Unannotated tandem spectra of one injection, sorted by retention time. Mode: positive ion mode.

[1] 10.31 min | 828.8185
```text
146.9820 | 0.19
158.9622 | 0.15
200.9505 | 0.13
216.9238 | 0.24
218.9176 | 0.06
226.9522 | 1.00
264.2607 | 0.06
294.9301 | 0.07
352.8688 | 0.09
352.8994 | 0.24
354.8987 | 0.05
354.9495 | 0.05
362.9353 | 0.11
420.8730 | 0.09
430.9197 | 0.05
488.8653 | 0.06
625.3950 | 0.05
645.4467 | 0.05
```

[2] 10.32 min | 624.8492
```text
158.9608 | 0.27
200.9523 | 0.09
216.9194 | 0.41
217.9177 | 0.06
218.9176 | 0.10
226.9512 | 0.43
413.9800 | 0.06
415.9785 | 0.06
455.9962 | 0.05
475.9943 | 0.07
477.9712 | 0.06
540.0000 | 0.22
540.9545 | 0.05
541.0038 | 0.06
558.0114 | 0.05
621.9095 | 0.12
622.0250 | 1.00
623.0372 | 0.17
```

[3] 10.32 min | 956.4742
```text
146.9816 | 0.16
158.9698 | 0.11
216.9242 | 0.19
226.9494 | 0.83
243.9417 | 0.11
352.8902 | 0.13
362.9237 | 0.11
569.4474 | 0.27
570.4605 | 0.16
571.4578 | 0.10
693.4197 | 0.28
693.4490 | 0.24
694.4554 | 0.14
752.3967 | 0.13
752.5257 | 1.00
753.5169 | 0.51
754.5377 | 0.10
820.5233 | 0.11
```

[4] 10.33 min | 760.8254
```text
95.0919 | 0.05
158.9633 | 0.23
184.0709 | 0.98
185.0796 | 0.11
200.9451 | 0.08
216.9234 | 0.40
218.9260 | 0.10
226.9499 | 1.00
227.9584 | 0.05
228.9484 | 0.05
284.8887 | 0.05
294.9430 | 0.07
352.8976 | 0.15
354.8591 | 0.05
362.8816 | 0.06
362.9173 | 0.07
404.9121 | 0.06
422.8784 | 0.06
```

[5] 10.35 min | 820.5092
```text
135.0032 | 0.13
146.9819 | 1.00
158.9609 | 0.19
184.0724 | 0.17
211.2048 | 0.12
216.9257 | 0.19
226.9497 | 0.41
547.4652 | 0.29
548.4600 | 0.16
569.4562 | 0.54
570.4490 | 0.18
570.4750 | 0.25
693.4479 | 0.77
694.4068 | 0.13
694.4489 | 0.17
752.5219 | 0.93
753.5199 | 0.33
754.5338 | 0.15
```

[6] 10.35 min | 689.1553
```text
158.9653 | 0.12
167.0456 | 0.08
216.9190 | 0.39
225.0477 | 0.11
226.9462 | 0.37
239.0952 | 0.10
241.0847 | 0.08
357.0694 | 0.09
359.0096 | 0.07
359.0343 | 0.10
360.0280 | 0.12
361.0268 | 0.16
362.0247 | 0.08
430.0936 | 0.09
431.0998 | 0.07
685.4331 | 0.12
686.4406 | 0.12
689.1577 | 1.00
```

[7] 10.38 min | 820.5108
```text
135.0037 | 0.14
146.9825 | 0.61
164.9938 | 0.08
200.9542 | 0.13
216.9219 | 0.31
218.9157 | 0.10
226.9516 | 0.35
270.9738 | 0.10
547.4726 | 0.40
548.4615 | 0.13
569.4540 | 0.77
570.4599 | 0.25
693.4456 | 0.59
694.4421 | 0.23
752.5242 | 1.00
753.4649 | 0.16
753.5236 | 0.59
754.5200 | 0.22
```

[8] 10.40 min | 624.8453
```text
158.9626 | 0.33
200.9492 | 0.05
216.9204 | 0.36
218.9142 | 0.15
226.9475 | 0.34
331.9507 | 0.05
393.9677 | 0.06
413.9726 | 0.05
477.9738 | 0.06
477.9977 | 0.08
539.9708 | 0.08
540.0083 | 0.23
557.9904 | 0.05
621.8492 | 0.06
622.0261 | 1.00
622.6215 | 0.04
622.9451 | 0.05
623.0276 | 0.14
```

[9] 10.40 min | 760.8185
```text
158.9621 | 0.15
164.0113 | 0.05
184.0726 | 0.70
185.0759 | 0.11
200.9470 | 0.11
216.9221 | 0.59
218.9191 | 0.11
226.9074 | 0.08
226.9487 | 1.00
270.9693 | 0.05
336.9343 | 0.06
352.8931 | 0.14
354.8979 | 0.06
362.9199 | 0.07
420.8846 | 0.09
430.8989 | 0.08
621.4907 | 0.05
752.5072 | 0.05
```

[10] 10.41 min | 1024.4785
```text
146.9850 | 0.20
158.9668 | 0.15
216.9189 | 0.10
226.9522 | 0.59
227.9512 | 0.07
362.9288 | 0.25
420.8794 | 0.09
430.9102 | 0.10
569.4247 | 0.15
569.4548 | 0.19
570.4453 | 0.08
693.4431 | 0.20
694.3829 | 0.07
695.4406 | 0.11
752.5211 | 1.00
753.5200 | 0.47
754.5234 | 0.15
821.4684 | 0.08
```

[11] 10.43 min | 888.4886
```text
135.0002 | 0.12
146.9819 | 0.90
158.9625 | 0.41
164.9883 | 0.20
216.9253 | 0.24
218.9207 | 0.10
226.9501 | 0.77
352.8836 | 0.11
362.9162 | 0.11
547.4603 | 0.22
548.4708 | 0.12
569.4528 | 0.70
570.4438 | 0.23
693.4427 | 0.55
694.4540 | 0.23
752.5210 | 1.00
753.5271 | 0.46
754.5356 | 0.13
```

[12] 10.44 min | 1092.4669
```text
135.0046 | 0.08
146.9775 | 0.08
158.9580 | 0.21
200.9531 | 0.08
226.8985 | 0.10
226.9488 | 0.46
294.9477 | 0.13
362.9293 | 0.20
430.8816 | 0.13
430.9159 | 0.10
693.4297 | 0.18
694.3974 | 0.08
694.4521 | 0.19
752.3983 | 0.14
752.5267 | 1.00
753.5128 | 0.39
754.5043 | 0.17
820.4870 | 0.08
```

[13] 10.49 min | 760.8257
```text
105.0736 | 0.06
146.9849 | 0.05
158.9668 | 0.32
164.0080 | 0.07
184.0442 | 0.11
184.0727 | 0.88
186.0618 | 0.05
200.9497 | 0.07
216.9211 | 0.46
218.9218 | 0.26
226.9523 | 1.00
270.9772 | 0.07
294.9332 | 0.12
352.8923 | 0.18
362.9135 | 0.10
420.8881 | 0.07
421.2330 | 0.06
621.4338 | 0.05
```

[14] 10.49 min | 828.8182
```text
135.0002 | 0.10
146.9880 | 0.09
158.9671 | 0.22
200.9514 | 0.09
216.9283 | 0.29
218.9215 | 0.17
226.9509 | 1.00
227.9501 | 0.08
294.9390 | 0.19
337.2808 | 0.07
338.9645 | 0.07
352.8977 | 0.23
362.9337 | 0.09
420.8781 | 0.19
422.8713 | 0.07
430.9155 | 0.11
645.4896 | 0.19
752.5136 | 0.09
```

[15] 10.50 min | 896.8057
```text
158.9642 | 0.15
200.9533 | 0.17
216.9221 | 0.40
218.9255 | 0.10
226.9503 | 1.00
294.9401 | 0.09
336.9308 | 0.10
352.8765 | 0.21
362.9073 | 0.12
362.9324 | 0.19
420.8707 | 0.24
422.8868 | 0.13
430.9048 | 0.22
488.8517 | 0.13
498.9041 | 0.13
556.8368 | 0.09
569.4617 | 0.11
752.5131 | 0.09
```

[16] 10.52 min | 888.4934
```text
146.9814 | 0.72
158.9635 | 0.14
216.9217 | 0.19
226.9501 | 0.68
270.9787 | 0.16
547.4762 | 0.25
548.4745 | 0.10
569.4462 | 0.39
570.4586 | 0.13
693.4390 | 0.52
694.4166 | 0.11
694.4554 | 0.19
695.4550 | 0.12
752.3923 | 0.09
752.5175 | 1.00
753.4644 | 0.12
753.5269 | 0.46
754.5164 | 0.11
```

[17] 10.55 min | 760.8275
```text
158.9635 | 0.11
184.0717 | 0.51
186.0716 | 0.05
200.9520 | 0.10
202.9939 | 0.05
216.9244 | 0.40
218.9165 | 0.12
226.9491 | 1.00
270.9784 | 0.07
294.9239 | 0.05
336.9299 | 0.06
352.9006 | 0.19
354.8959 | 0.07
362.9203 | 0.05
420.8824 | 0.05
421.2158 | 0.05
621.4830 | 0.06
691.5136 | 0.05
```

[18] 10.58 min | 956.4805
```text
146.9812 | 0.28
158.9658 | 0.12
216.9278 | 0.16
226.9508 | 0.43
270.9740 | 0.09
294.9390 | 0.10
336.9286 | 0.10
362.9117 | 0.18
410.8438 | 0.08
569.4583 | 0.26
570.4193 | 0.09
570.4633 | 0.14
693.4485 | 0.31
694.4495 | 0.17
752.5189 | 1.00
753.4791 | 0.35
753.5341 | 0.27
754.5188 | 0.28
```

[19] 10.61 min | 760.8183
```text
158.9255 | 0.05
158.9596 | 0.14
184.0736 | 1.00
185.0734 | 0.11
200.9537 | 0.10
216.9159 | 0.31
218.9202 | 0.09
226.8787 | 0.07
226.9080 | 0.09
226.9503 | 1.00
270.9735 | 0.08
284.9210 | 0.06
352.8864 | 0.21
354.8989 | 0.05
362.9332 | 0.07
421.2339 | 0.05
430.8994 | 0.08
621.4814 | 0.05
```

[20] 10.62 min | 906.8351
```text
146.9776 | 0.04
158.9633 | 0.17
216.9214 | 0.11
226.8694 | 0.03
226.8979 | 0.05
226.9507 | 1.00
227.9189 | 0.03
270.9789 | 0.03
294.9390 | 0.17
362.9222 | 0.36
366.0296 | 0.03
430.9144 | 0.24
498.8665 | 0.04
498.9089 | 0.08
540.8636 | 0.03
566.8814 | 0.03
752.4995 | 0.04
836.6580 | 0.05
```

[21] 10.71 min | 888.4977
```text
146.9832 | 0.62
158.9639 | 0.15
216.9261 | 0.15
226.9534 | 0.54
270.9673 | 0.14
352.9025 | 0.14
420.8922 | 0.09
547.4544 | 0.11
548.4634 | 0.10
569.4557 | 0.29
570.4691 | 0.09
693.4397 | 0.41
694.4390 | 0.17
752.5242 | 1.00
753.3755 | 0.11
753.4396 | 0.11
753.5286 | 0.31
754.5407 | 0.16
```

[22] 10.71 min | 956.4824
```text
146.9809 | 0.24
158.9606 | 0.08
216.9309 | 0.08
226.9514 | 0.42
270.9781 | 0.10
362.9239 | 0.14
420.8823 | 0.09
430.9287 | 0.07
547.4808 | 0.08
569.4518 | 0.22
570.4680 | 0.09
693.3268 | 0.10
693.4449 | 0.30
694.4435 | 0.09
752.4072 | 0.11
752.5189 | 1.00
753.5166 | 0.34
754.5261 | 0.11
```

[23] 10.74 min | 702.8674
```text
158.9653 | 0.21
159.9665 | 0.02
184.0752 | 0.10
203.0000 | 0.02
226.8867 | 0.03
226.9509 | 1.00
227.9548 | 0.03
294.9252 | 0.02
362.9238 | 0.08
430.9177 | 0.03
```

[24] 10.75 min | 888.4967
```text
146.9820 | 0.43
158.9618 | 0.12
216.9200 | 0.10
226.9213 | 0.13
226.9530 | 0.67
270.9801 | 0.09
336.9224 | 0.08
362.9287 | 0.08
547.4550 | 0.10
569.4521 | 0.54
570.4569 | 0.13
693.4491 | 0.33
694.4606 | 0.26
695.4702 | 0.07
752.4225 | 0.09
752.5229 | 1.00
753.5182 | 0.45
754.5428 | 0.13
```

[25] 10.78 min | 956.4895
```text
146.9873 | 0.36
158.9639 | 0.08
164.9976 | 0.09
200.9515 | 0.11
216.9154 | 0.10
226.9510 | 0.54
270.9767 | 0.18
352.9095 | 0.08
362.9384 | 0.08
420.8744 | 0.09
569.4573 | 0.32
570.4486 | 0.11
693.3663 | 0.08
693.4516 | 0.32
694.4531 | 0.14
752.5238 | 1.00
753.5230 | 0.48
754.5004 | 0.09
```

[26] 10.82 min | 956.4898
```text
146.9799 | 0.29
158.9642 | 0.18
226.9513 | 0.40
270.9665 | 0.10
294.9371 | 0.10
336.9265 | 0.09
362.9303 | 0.10
430.9229 | 0.10
524.3108 | 0.09
569.4527 | 0.23
693.3862 | 0.12
693.4459 | 0.28
752.3699 | 0.10
752.5135 | 1.00
753.4146 | 0.13
753.5101 | 0.38
754.4425 | 0.09
820.5013 | 0.10
```

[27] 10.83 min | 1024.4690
```text
146.9800 | 0.20
158.9639 | 0.19
216.9208 | 0.06
226.9114 | 0.08
226.9534 | 0.49
227.9567 | 0.08
362.9323 | 0.09
420.8863 | 0.08
430.8965 | 0.07
569.4503 | 0.17
570.4059 | 0.08
570.4550 | 0.12
693.4472 | 0.28
694.4047 | 0.07
694.4487 | 0.18
752.5171 | 1.00
753.5253 | 0.52
754.5315 | 0.13
```

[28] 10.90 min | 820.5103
```text
146.9840 | 0.64
158.9604 | 0.15
164.9965 | 0.11
200.9489 | 0.10
226.9462 | 0.38
270.9809 | 0.09
547.4254 | 0.13
547.4742 | 0.15
548.4791 | 0.15
569.4449 | 0.68
570.4609 | 0.25
693.4524 | 0.68
694.4489 | 0.32
752.4232 | 0.10
752.5161 | 1.00
753.4434 | 0.11
753.5168 | 0.28
754.5078 | 0.14
```

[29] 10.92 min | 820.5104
```text
146.9833 | 1.00
158.9621 | 0.09
226.9457 | 0.16
547.4744 | 0.20
548.4705 | 0.09
569.4532 | 0.50
570.4609 | 0.27
571.4584 | 0.13
693.3506 | 0.09
693.3958 | 0.16
693.4536 | 0.42
694.4614 | 0.21
752.4310 | 0.09
752.5251 | 0.74
753.4658 | 0.21
753.5150 | 0.34
754.4722 | 0.08
754.5343 | 0.09
```

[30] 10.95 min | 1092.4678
```text
135.0033 | 0.09
146.9839 | 0.12
158.9671 | 0.15
226.9524 | 0.65
270.9747 | 0.21
362.9247 | 0.15
430.9076 | 0.16
556.9830 | 0.09
566.9025 | 0.09
693.4173 | 0.12
693.4608 | 0.21
752.3251 | 0.09
752.3732 | 0.10
752.5214 | 1.00
753.5209 | 0.45
754.5284 | 0.11
820.5023 | 0.07
821.5166 | 0.12
```

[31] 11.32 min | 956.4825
```text
146.9830 | 0.39
200.9525 | 0.21
226.9502 | 0.52
270.9781 | 0.08
294.9358 | 0.08
362.9216 | 0.18
430.9090 | 0.16
465.2271 | 0.10
569.3949 | 0.10
569.4515 | 0.23
570.4615 | 0.15
693.3741 | 0.08
693.4307 | 0.22
694.4513 | 0.14
752.4265 | 0.25
752.5201 | 1.00
753.5172 | 0.46
754.5121 | 0.11
```

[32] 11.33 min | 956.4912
```text
134.9973 | 0.08
146.9812 | 0.46
226.9168 | 0.21
226.9525 | 0.74
270.9765 | 0.21
362.9251 | 0.14
430.9121 | 0.22
547.4590 | 0.09
548.4722 | 0.09
569.4560 | 0.35
571.4619 | 0.09
693.4328 | 0.33
694.4404 | 0.13
752.5103 | 1.00
753.5210 | 0.70
754.5387 | 0.20
755.5358 | 0.10
820.4993 | 0.16
```

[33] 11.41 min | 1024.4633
```text
146.9787 | 0.09
200.9505 | 0.08
226.9480 | 0.31
270.9740 | 0.18
294.9221 | 0.08
362.9331 | 0.09
530.8639 | 0.07
569.4448 | 0.18
693.4539 | 0.28
694.4404 | 0.10
695.4630 | 0.08
752.3952 | 0.09
752.5197 | 1.00
753.4340 | 0.08
753.5268 | 0.56
754.5290 | 0.11
755.5466 | 0.07
820.5243 | 0.07
```

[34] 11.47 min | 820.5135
```text
146.9832 | 1.00
164.9913 | 0.10
226.9512 | 0.43
547.4009 | 0.07
547.4669 | 0.21
548.4761 | 0.15
569.4567 | 0.65
570.4604 | 0.20
693.1461 | 0.06
693.3036 | 0.06
693.3641 | 0.13
693.4489 | 0.41
694.3672 | 0.08
694.4427 | 0.19
752.5213 | 0.86
753.4602 | 0.11
753.5321 | 0.27
754.5175 | 0.06
```

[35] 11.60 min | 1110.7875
```text
158.9660 | 0.12
226.9513 | 0.77
270.9767 | 0.10
294.9204 | 0.14
362.9237 | 0.66
363.9003 | 0.09
430.9124 | 1.00
431.9125 | 0.11
447.9021 | 0.13
498.8984 | 0.37
566.8859 | 0.30
568.9106 | 0.12
634.8943 | 0.09
693.4543 | 0.09
702.7955 | 0.10
702.8683 | 0.20
752.5208 | 0.11
770.8568 | 0.17
```

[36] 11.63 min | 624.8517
```text
135.0037 | 0.06
158.9694 | 0.09
200.9531 | 0.07
216.9143 | 0.10
269.9421 | 0.06
270.9671 | 0.06
289.9518 | 0.06
290.9240 | 0.08
415.9740 | 0.08
421.2286 | 0.07
475.9942 | 0.07
540.0067 | 0.16
540.9935 | 0.08
558.0222 | 0.07
559.0165 | 0.06
621.9001 | 0.08
622.0286 | 1.00
623.0267 | 0.13
```

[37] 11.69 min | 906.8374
```text
158.9653 | 0.08
226.9527 | 1.00
227.9572 | 0.05
270.9788 | 0.04
294.9371 | 0.17
295.9337 | 0.02
298.0229 | 0.04
362.9272 | 0.31
430.9166 | 0.28
498.8470 | 0.03
498.9032 | 0.06
566.8850 | 0.04
```

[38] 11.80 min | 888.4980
```text
146.9597 | 0.13
146.9806 | 0.57
158.9706 | 0.10
200.9538 | 0.09
226.9521 | 0.59
270.9780 | 0.16
547.4452 | 0.09
547.4750 | 0.12
548.4711 | 0.11
569.4423 | 0.40
570.4571 | 0.23
693.4347 | 0.33
694.4464 | 0.21
695.4580 | 0.08
752.4051 | 0.12
752.5248 | 1.00
753.5256 | 0.29
754.5053 | 0.11
```

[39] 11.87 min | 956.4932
```text
146.9831 | 0.29
158.9712 | 0.10
226.9541 | 0.56
270.9732 | 0.16
313.0559 | 0.10
362.9288 | 0.12
430.9191 | 0.11
566.8991 | 0.08
569.4333 | 0.20
569.4612 | 0.21
693.4572 | 0.37
694.4269 | 0.12
694.4695 | 0.11
752.3723 | 0.08
752.5256 | 1.00
753.5305 | 0.60
754.5200 | 0.16
755.5135 | 0.09
```

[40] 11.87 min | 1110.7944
```text
135.0048 | 0.10
158.9709 | 0.10
226.9534 | 1.00
294.9378 | 0.17
362.8871 | 0.14
362.9240 | 0.53
430.8450 | 0.12
430.9152 | 0.77
431.9266 | 0.11
498.9095 | 0.54
542.9264 | 0.09
566.8925 | 0.33
634.8792 | 0.18
702.8362 | 0.09
702.8716 | 0.10
752.5067 | 0.11
753.5272 | 0.09
770.8663 | 0.12
```

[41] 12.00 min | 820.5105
```text
146.9812 | 0.83
226.9491 | 0.46
243.9410 | 0.08
465.2462 | 0.07
547.4674 | 0.16
548.3997 | 0.07
548.4316 | 0.12
548.4708 | 0.09
569.4529 | 0.50
570.4606 | 0.26
693.4464 | 0.74
694.4480 | 0.20
695.4594 | 0.08
752.5199 | 1.00
753.4666 | 0.23
753.5164 | 0.41
754.4866 | 0.17
754.5552 | 0.09
```

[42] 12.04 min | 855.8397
```text
134.9914 | 0.08
135.0110 | 0.09
158.9650 | 0.09
184.0763 | 0.08
226.9523 | 1.00
243.8978 | 0.06
243.9318 | 0.10
244.9762 | 0.06
294.9359 | 0.10
311.9201 | 0.06
312.0399 | 0.13
312.9619 | 0.06
362.9258 | 0.20
379.9084 | 0.10
379.9369 | 0.08
430.9112 | 0.20
447.8773 | 0.07
515.8857 | 0.06
```

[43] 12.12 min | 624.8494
```text
158.9642 | 0.16
200.9543 | 0.06
216.9239 | 0.29
218.9273 | 0.09
226.9520 | 0.33
291.9201 | 0.04
294.9413 | 0.04
393.9763 | 0.04
415.9645 | 0.03
455.9966 | 0.04
476.0069 | 0.05
477.9706 | 0.04
477.9951 | 0.04
540.0053 | 0.12
558.0129 | 0.05
621.8897 | 0.04
622.0352 | 1.00
623.0307 | 0.15
```

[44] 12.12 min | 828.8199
```text
135.0040 | 0.13
146.9813 | 0.33
158.9629 | 0.32
200.9484 | 0.13
216.9227 | 0.26
218.9190 | 0.15
226.9521 | 1.00
270.9852 | 0.07
284.8928 | 0.07
287.9607 | 0.07
352.8948 | 0.08
354.8941 | 0.15
362.9149 | 0.15
420.8881 | 0.11
422.8796 | 0.11
430.9130 | 0.12
645.4998 | 0.18
646.4877 | 0.16
```

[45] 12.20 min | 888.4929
```text
146.9818 | 0.62
158.9622 | 0.04
200.9530 | 0.05
226.9494 | 0.13
547.4689 | 0.12
548.4803 | 0.06
569.4495 | 0.42
570.4004 | 0.10
570.4594 | 0.18
571.4426 | 0.04
693.3335 | 0.05
693.4426 | 0.52
694.4512 | 0.19
695.4171 | 0.04
695.4597 | 0.05
752.5215 | 1.00
753.5200 | 0.55
754.5191 | 0.10
```

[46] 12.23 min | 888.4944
```text
146.9811 | 0.77
158.9633 | 0.09
164.9910 | 0.08
200.9510 | 0.14
226.9515 | 0.28
352.8940 | 0.06
362.9333 | 0.07
472.9023 | 0.07
547.4683 | 0.20
548.4622 | 0.07
569.4498 | 0.47
570.4508 | 0.15
693.4476 | 0.67
694.4548 | 0.17
695.4544 | 0.06
752.5184 | 1.00
753.5187 | 0.46
754.5187 | 0.13
```

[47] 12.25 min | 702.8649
```text
146.9836 | 0.02
158.9641 | 0.20
184.0736 | 0.08
226.9505 | 1.00
227.9553 | 0.04
294.9366 | 0.04
362.9228 | 0.11
430.9082 | 0.05
```

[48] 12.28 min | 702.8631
```text
158.9640 | 0.23
184.0722 | 0.14
226.9503 | 1.00
227.9548 | 0.05
228.9543 | 0.03
294.9412 | 0.05
362.9236 | 0.10
430.9122 | 0.04
```

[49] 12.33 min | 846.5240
```text
146.9806 | 1.00
158.9682 | 0.11
164.9907 | 0.10
200.9466 | 0.09
226.9492 | 0.55
306.8785 | 0.09
362.9243 | 0.11
573.4904 | 0.28
574.4872 | 0.08
595.4596 | 0.61
596.4711 | 0.23
719.4657 | 0.65
720.4092 | 0.11
720.4666 | 0.31
721.4753 | 0.09
778.5310 | 0.64
779.5394 | 0.36
780.5441 | 0.18
```

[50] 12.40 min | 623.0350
```text
287.9538 | 0.07
289.9390 | 0.10
290.9275 | 0.07
331.9549 | 0.16
351.9611 | 0.10
352.9464 | 0.07
393.9719 | 0.22
395.9688 | 0.08
413.9625 | 0.12
415.9737 | 0.21
455.9894 | 0.22
457.9831 | 0.08
475.9899 | 0.24
477.9886 | 0.40
540.0039 | 1.00
541.0150 | 0.10
558.0130 | 0.38
623.0333 | 0.93
```

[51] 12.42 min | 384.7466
```text
111.1192 | 0.04
146.9835 | 0.05
163.0141 | 0.20
184.0686 | 0.10
281.0519 | 0.04
285.1754 | 0.04
303.1804 | 0.16
319.1057 | 0.04
319.1883 | 0.15
321.2031 | 0.04
336.9488 | 0.04
337.2000 | 1.00
338.2098 | 0.33
339.1862 | 0.05
341.1931 | 0.04
355.1758 | 0.06
355.2176 | 0.21
360.2178 | 0.07
```

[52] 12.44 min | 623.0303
```text
269.9336 | 0.09
289.9459 | 0.09
291.9399 | 0.08
329.9589 | 0.07
331.9499 | 0.12
351.9645 | 0.10
353.9533 | 0.08
393.9698 | 0.22
413.9785 | 0.16
415.9727 | 0.16
455.9847 | 0.18
457.9848 | 0.10
475.9953 | 0.33
477.9888 | 0.37
540.0052 | 1.00
541.0084 | 0.12
558.0170 | 0.29
623.0315 | 0.97
```

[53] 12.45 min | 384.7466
```text
119.0129 | 0.04
124.9991 | 0.09
163.0167 | 0.16
181.0214 | 0.04
184.0767 | 0.05
211.2077 | 0.06
224.9425 | 0.04
255.2253 | 0.04
266.9016 | 0.05
285.1803 | 0.07
303.1818 | 0.21
317.1453 | 0.04
319.1906 | 0.15
320.1889 | 0.05
337.2010 | 1.00
338.2018 | 0.26
341.2019 | 0.07
355.2149 | 0.15
```

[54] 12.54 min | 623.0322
```text
287.9496 | 0.05
289.9444 | 0.06
291.9372 | 0.05
331.9525 | 0.13
333.9504 | 0.06
351.9612 | 0.11
353.9594 | 0.06
393.9712 | 0.25
413.9755 | 0.13
415.9708 | 0.15
455.9872 | 0.24
457.9856 | 0.09
475.9944 | 0.26
477.9880 | 0.46
540.0063 | 1.00
541.0093 | 0.15
558.0148 | 0.34
623.0323 | 0.84
```

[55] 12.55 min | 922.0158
```text
210.9759 | 0.05
286.8863 | 0.05
299.8447 | 0.05
301.1438 | 0.21
302.1335 | 0.05
302.1602 | 0.05
305.1662 | 0.05
316.8263 | 0.07
459.4446 | 0.05
622.0136 | 0.06
640.7753 | 0.05
643.9696 | 0.05
922.0162 | 1.00
```

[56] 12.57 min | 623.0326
```text
289.9443 | 0.08
291.9395 | 0.08
329.9573 | 0.05
331.9532 | 0.14
333.9535 | 0.05
351.9630 | 0.08
393.9680 | 0.27
395.9603 | 0.05
413.9760 | 0.21
415.9711 | 0.14
455.9890 | 0.21
457.9839 | 0.09
475.9901 | 0.21
477.9861 | 0.40
540.0062 | 0.97
541.0103 | 0.12
558.0161 | 0.39
623.0314 | 1.00
```

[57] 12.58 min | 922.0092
```text
250.8909 | 0.04
294.9653 | 0.04
301.0600 | 0.05
301.1371 | 0.12
338.2747 | 0.05
376.7516 | 0.04
465.1128 | 0.04
565.9777 | 0.04
612.2229 | 0.04
622.0505 | 0.08
653.1021 | 0.05
686.4872 | 0.04
686.7944 | 0.04
705.9834 | 0.04
852.3728 | 0.06
878.7509 | 0.04
887.1704 | 0.04
922.0112 | 1.00
```

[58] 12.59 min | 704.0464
```text
184.0721 | 0.12
224.9293 | 0.04
235.8889 | 0.05
266.9136 | 0.04
364.9284 | 0.04
468.3669 | 0.05
527.4520 | 0.04
553.8677 | 0.04
571.7424 | 0.06
590.0734 | 0.04
622.0209 | 0.06
643.8976 | 0.06
644.0136 | 1.00
645.0105 | 0.12
646.0180 | 0.05
```

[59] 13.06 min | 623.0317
```text
269.9399 | 0.05
289.9397 | 0.09
290.9289 | 0.05
331.9513 | 0.10
351.9605 | 0.08
393.9688 | 0.23
413.9745 | 0.12
415.9724 | 0.12
455.9877 | 0.20
457.9846 | 0.07
475.9920 | 0.21
477.9886 | 0.38
478.9851 | 0.05
540.0064 | 1.00
541.0070 | 0.12
558.0168 | 0.34
559.0132 | 0.05
623.0332 | 0.85
```

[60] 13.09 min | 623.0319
```text
289.9418 | 0.06
290.9241 | 0.04
331.9516 | 0.11
333.9469 | 0.05
351.9587 | 0.08
393.9705 | 0.20
395.9626 | 0.05
413.9765 | 0.14
415.9701 | 0.11
455.9861 | 0.19
457.9792 | 0.07
475.9935 | 0.23
477.9875 | 0.38
478.9874 | 0.05
540.0062 | 0.93
541.0086 | 0.12
558.0181 | 0.34
623.0312 | 1.00
```

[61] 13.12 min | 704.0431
```text
435.0744 | 0.05
448.7556 | 0.05
577.7564 | 0.05
602.0323 | 0.06
643.9172 | 0.10
644.0117 | 1.00
645.0210 | 0.17
```

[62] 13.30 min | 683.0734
```text
167.0496 | 0.03
248.9403 | 0.03
293.1652 | 0.03
393.9774 | 0.03
419.8760 | 0.03
429.0984 | 0.03
458.8705 | 0.03
477.9949 | 0.05
527.9755 | 0.03
539.8589 | 0.03
539.9492 | 0.05
540.0054 | 0.09
558.0209 | 0.03
621.9272 | 0.14
622.0311 | 1.00
623.0436 | 0.17
```

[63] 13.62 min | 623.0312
```text
269.9402 | 0.05
289.9428 | 0.07
291.9409 | 0.05
331.9553 | 0.11
351.9596 | 0.08
353.9541 | 0.05
393.9735 | 0.21
413.9769 | 0.18
415.9758 | 0.13
455.9859 | 0.22
457.9854 | 0.05
475.9949 | 0.21
477.9890 | 0.39
478.9917 | 0.06
540.0059 | 0.96
541.0117 | 0.15
558.0165 | 0.32
623.0325 | 1.00
```

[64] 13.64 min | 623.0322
```text
289.9413 | 0.08
331.9534 | 0.14
351.9607 | 0.12
373.9637 | 0.05
393.9697 | 0.24
395.9701 | 0.05
413.9781 | 0.15
415.9697 | 0.16
455.9863 | 0.20
457.9837 | 0.07
475.9931 | 0.25
477.9889 | 0.45
478.9923 | 0.07
540.0056 | 1.00
541.0129 | 0.13
558.0189 | 0.34
559.0210 | 0.05
623.0315 | 0.99
```

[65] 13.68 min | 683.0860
```text
359.0197 | 0.04
405.0180 | 0.04
455.9735 | 0.05
477.9878 | 0.11
539.9328 | 0.04
540.0112 | 0.14
541.0068 | 0.04
621.8943 | 0.08
621.9433 | 0.11
622.0265 | 1.00
622.9513 | 0.05
623.0256 | 0.13
624.0253 | 0.04
```

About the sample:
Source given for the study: animalia
Instrument: maXis
Preparation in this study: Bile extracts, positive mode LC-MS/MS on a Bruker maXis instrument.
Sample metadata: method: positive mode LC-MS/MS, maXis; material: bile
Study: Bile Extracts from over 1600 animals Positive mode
